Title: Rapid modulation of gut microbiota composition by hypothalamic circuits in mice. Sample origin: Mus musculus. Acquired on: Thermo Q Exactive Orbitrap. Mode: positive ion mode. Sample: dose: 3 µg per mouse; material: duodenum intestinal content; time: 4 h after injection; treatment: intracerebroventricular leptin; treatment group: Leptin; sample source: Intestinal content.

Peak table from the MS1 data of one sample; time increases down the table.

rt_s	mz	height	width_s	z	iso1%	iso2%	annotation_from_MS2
453	279.170	4.0e6	13	-	-	-
453	427.291	2.5e6	13	1	22	-	C21H39N4O5+
456	81.045	1.6e7	16	-	-	-
456	466.329	4.1e6	10	-	-	-
456	549.320	3.2e6	13	1	27	-
456	130.086	3.1e6	52	1	6	-	C6H12NO2+
460	438.298	6.3e6	10	-	-	-	C21H44NO6P [M+H]+
460	189.123	1.8e6	10	-	-	-	C8H17N2O3+
463	161.107	6.5e6	10	-	-	-	Tryptamine, C10H12N2 [M+H]+
463	318.191	5.4e6	10	-	-	-	CAR 8:1;O2, C15H27NO6 [M+H]+
463	478.292	4.6e6	13	1	24	-
463	342.238	2.6e6	16	1	18	-	diprotin A, C17H31N3O4 [M+H]+
463	130.123	2.6e6	13	1	8	-	C7H16NO+
466	218.139	7.4e7	16	1	11	1
466	231.170	2.1e7	20	1	12	1
466	114.066	3.4e6	52	-	-	-
466	144.982	3.3e6	36	1	5	42
466	263.142	3.2e6	10	-	-	-	C11H23N2O3S+
466	100.076	2.7e6	36	1	7	-
469	83.060	1.5e8	19	-	-	-
469	482.324	3.8e7	10	1	24	-
469	480.308	7.0e6	10	1	24	-	LPE 18:1, C23H46NO7P [M+H]+
469	188.128	2.5e6	13	-	-	-	C9H18NO3+
472	229.154	5.3e7	13	1	11	1
472	454.292	1.6e7	10	1	24	-	LPE 16:0, C21H44NO7P [M+H]+
472	160.128	3.8e6	16	-	-	-
476	160.133	6.2e8	13	1	8	-
476	207.113	2.0e7	10	-	-	-	C11H15N2O2+
476	161.130	2.2e6	13	-	-	-
476	196.097	2.1e6	10	-	-	-	Tyrosine methyl ester, C10H13NO3 [M+H]+
479	83.060	1.3e8	13	-	-	-
479	95.060	7.8e6	153	-	-	-	C5H7N2+
479	114.091	7.3e6	13	1	7	-	C6H12NO+
479	316.223	3.9e6	13	1	17	-	C15H30N3O4+
479	132.102	2.6e6	39	1	6	-
479	328.223	2.2e6	19	1	19	-
482	173.128	2.3e7	10	-	-	-	C8H17N2O2+
485	806.569	1.7e7	10	1	48	-	PC 38:6, C46H80NO8P [M+H]+
485	808.584	1.6e7	10	1	49	-
485	766.574	4.4e6	10	1	50	28	PC O-36:5, C44H80NO7P [M+H]+
485	836.612	2.6e6	13	-	-	-
489	782.569	1.1e8	13	1	48	22
489	810.600	3.5e7	13	1	49	13	PC 38:4, C46H84NO8P [M+H]+
489	780.553	4.0e6	13	1	42	-	PC 36:5, C44H78NO8P [M+H]+
489	384.114	3.9e6	13	-	-	-	C14H18N5O8+
496	84.064	4.6e6	29	-	-	-
496	302.207	2.6e6	17	1	12	-
496	756.553	2.2e6	13	-	-	-	PC 34:3, C42H78NO8P [M+H]+
499	166.086	2.5e8	10	1	10	-
499	758.569	1.1e8	13	1	47	17	PC 34:2, C42H80NO8P [M+H]+
499	786.600	4.6e7	13	1	44	16	PC 36:2, C44H84NO8P [M+H]+
499	120.081	4.1e7	10	1	9	-	C8H10N+
499	176.113	2.0e7	10	-	-	-
499	84.284	6.3e6	10	-	-	-
499	175.110	2.0e6	13	-	-	-
502	734.569	3.5e6	10	-	-	-
502	166.083	3.2e6	13	-	-	-
505	182.030	2.2e6	10	-	-	-	C5H12NO2S2+
505	215.139	2.0e6	20	-	-	-
509	105.110	1.1e8	19	1	2	-
509	332.217	4.3e6	13	1	15	-	C15H30N3O5+
509	104.078	3.4e6	19	-	-	-
509	104.115	1.8e6	13	-	-	-
512	104.107	2.0e9	16	1	0	-	C5H14NO [M]+
512	132.102	1.3e9	10	1	7	-	C6H14NO2+
512	105.110	1.1e8	13	1	2	-
512	139.119	8.0e7	10	-	-	-
512	207.206	3.7e7	13	-	-	-
512	60.081	4.4e6	19	1	7	-
512	133.099	4.4e6	10	-	-	-
512	90.091	2.1e6	19	-	-	-
512	87.100	1.9e6	10	-	-	-
518	138.091	8.1e7	10	-	-	-	C8H12NO+
518	121.065	4.9e7	10	-	-	-	C8H9O+
518	204.123	3.7e7	16	1	9	-	Acetylcarnitine, C9H17NO4 [M+H]+
518	114.066	2.8e7	13	1	4	-	C4H8N3O+
518	95.060	7.5e6	19	-	-	-	C5H7N2+
518	366.201	3.3e6	16	-	-	-
521	203.139	2.3e7	13	1	10	-	C9H19N2O3+
521	81.045	1.7e7	26	-	-	-
521	148.133	8.4e6	13	1	6	-	C7H18NO2+
521	229.154	4.3e6	16	1	11	-
521	276.144	2.9e6	13	-	-	-
525	86.096	2.7e7	16	-	-	-	C5H12N+
525	262.164	6.6e6	10	1	11	-	CAR 5:0;O, C12H23NO5 [M+H]+
525	138.116	4.8e6	13	-	-	-
525	92.110	3.4e6	10	-	-	-
525	132.109	2.5e6	13	-	-	-
525	132.061	2.2e6	13	-	-	-
525	312.191	1.9e6	16	1	12	-	C15H26N3O4+
528	703.575	8.7e7	13	1	42	-
528	133.105	3.5e7	19	-	-	-
528	689.558	6.7e6	13	1	42	-
531	205.097	1.5e8	10	1	12	-	Tryptophan, C11H12N2O2 [M+H]+
531	146.117	9.1e7	10	1	7	-
531	188.071	3.4e7	10	1	12	-
531	544.339	1.7e7	10	1	30	-	LPC 20:4, C28H50NO7P [M+H]+
531	123.055	6.0e6	13	1	5	-
531	84.064	5.4e6	55	-	-	-
531	568.339	4.8e6	10	1	30	-	LPC 22:6, C30H50NO7P [M+H]+
531	237.123	4.3e6	10	-	-	-	C12H17N2O3+
531	160.133	3.0e6	23	-	-	-	C8H18NO2+
534	248.149	3.1e7	10	1	11	-	CAR 4:0;O, C11H21NO5 [M+H]+
534	130.086	1.7e7	10	1	6	-
534	90.055	2.5e6	10	-	-	-
537	520.340	2.7e7	13	1	26	-	LPC 18:2, C26H50NO7P [M+H]+
537	116.107	6.9e6	10	-	-	-	C6H14NO+
541	524.371	7.4e7	10	1	29	5
541	81.045	1.5e7	20	-	-	-	C4H5N2+
541	522.355	1.0e7	13	1	27	-
541	90.091	6.3e6	10	1	5	-
541	233.149	2.7e6	13	-	-	-
544	83.060	1.1e8	13	-	-	-
544	90.091	9.1e6	36	1	4	-	C4H12NO+
544	613.281	4.7e6	13	1	32	-
544	510.355	2.7e6	13	-	-	-
544	496.302	1.9e6	10	-	-	-
547	496.340	2.7e8	10	1	27	4
547	494.324	1.1e7	13	1	22	-
547	118.086	6.7e6	13	-	-	-
547	162.076	2.0e6	13	-	-	-	Glutamic acid gamma methyl ester, C6H11NO4 [M+H]+
547	482.324	1.9e6	10	-	-	-
547	518.324	1.8e6	13	1	30	-	C26H49NO7P+
551	150.058	1.4e8	10	1	7	4	Methionine, C5H11NO2S [M+H]+
551	156.072	3.0e7	10	-	-	-
551	133.032	1.0e7	13	1	5	-	C5H9O2S+
551	166.086	7.2e6	13	-	-	-
551	143.118	4.9e6	16	-	-	-	C7H15N2O+
551	172.097	3.4e6	13	1	8	-
554	83.060	1.0e8	16	-	-	-
554	81.045	1.9e7	19	-	-	-	C4H5N2+
554	141.113	2.4e6	13	-	-	-
557	120.102	2.1e8	13	1	0	-
557	102.091	9.3e6	13	1	6	-
560	244.093	1.4e7	10	-	-	-
560	121.105	7.4e6	10	1	4	-
560	112.051	6.4e6	10	-	-	-
564	261.144	2.8e6	16	1	11	-	C11H21N2O5+
564	114.091	2.5e6	20	1	8	-	C6H12NO+
564	123.055	2.2e6	42	-	-	-	Nicotinamide, C6H6N2O [M+H]+
564	318.202	1.9e6	13	1	15	-
567	114.066	5.1e6	46	-	-	-
567	334.186	2.6e6	13	1	15	-	C15H28NO7+
567	217.155	2.3e6	13	-	-	-
570	146.092	2.9e7	10	-	-	-	4-guanidinobutanoic acid, C5H11N3O2 [M+H]+
570	189.123	1.6e7	13	1	8	-
570	248.149	1.5e7	19	1	11	1	CAR 4:0;O, C11H21NO5 [M+H]+
570	223.108	7.1e6	13	1	11	-
570	375.223	2.9e6	10	1	16	-
570	233.149	2.3e6	26	-	-	-
573	83.060	6.1e7	16	1	6	-
573	148.097	3.2e6	13	-	-	-
577	118.086	1.0e9	13	1	0	-
577	124.100	9.9e7	13	-	-	-
577	177.102	8.7e7	10	1	11	-
577	119.090	5.9e7	13	1	2	-
577	72.081	5.9e7	10	1	4	-
577	160.076	5.9e7	10	1	11	-
577	101.060	4.4e6	13	-	-	-
577	123.097	3.5e6	13	-	-	-
577	77.091	3.1e6	10	-	-	-
577	100.076	3.0e6	29	1	7	-
583	345.213	2.6e6	16	1	15	-
586	219.134	9.8e6	16	1	9	-
586	139.119	8.9e6	16	-	-	-
586	253.118	5.1e6	13	-	-	-	C12H17N2O4+
586	260.160	4.6e6	16	1	12	-	C11H22N3O4+
586	246.145	3.0e6	10	-	-	-	C10H20N3O4+
586	141.066	2.7e6	13	1	5	-
586	221.095	2.5e6	13	-	-	-
586	184.064	2.3e6	13	-	-	-	C5H14NO4S+
586	279.134	2.0e6	13	1	13	-	C14H19N2O4+
589	83.060	8.6e7	38	-	-	-
589	189.123	1.2e7	13	1	9	-
589	120.102	8.7e6	16	1	6	-
589	95.060	8.7e6	78	-	-	-	C5H7N2+
589	157.097	6.5e6	13	-	-	-	C7H13N2O2+
589	141.113	5.3e6	26	1	6	-
589	114.066	4.8e6	38	1	5	-
589	280.129	1.8e6	10	-	-	-
593	131.082	1.3e7	13	1	5	-	C5H11N2O2+
593	245.161	1.9e6	13	-	-	-
593	203.139	1.8e6	13	-	-	-
596	182.081	2.0e8	13	1	10	-	Tyrosine, C9H11NO3 [M+H]+
596	162.112	4.2e7	16	1	8	1	C7H16NO3+
596	136.076	1.7e7	13	-	-	-	C8H10NO+
596	192.108	1.6e7	13	-	-	-
596	165.055	1.4e7	13	-	-	-	C9H9O3+
596	123.044	6.6e6	13	-	-	-
599	130.086	3.7e6	44	-	-	-	C6H12NO2+
602	118.086	1.8e9	16	1	0	-
602	119.089	9.8e7	16	1	7	-
602	235.165	7.5e7	13	-	-	-
602	133.105	1.1e7	32	1	2	-
602	86.096	4.3e6	51	1	6	-	C5H12N+
602	230.186	2.5e6	13	-	-	-
602	140.068	1.9e6	16	-	-	-
605	118.091	1.2e7	16	1	4	59
605	118.090	7.7e6	16	1	6	89
605	138.055	7.2e6	13	1	9	-
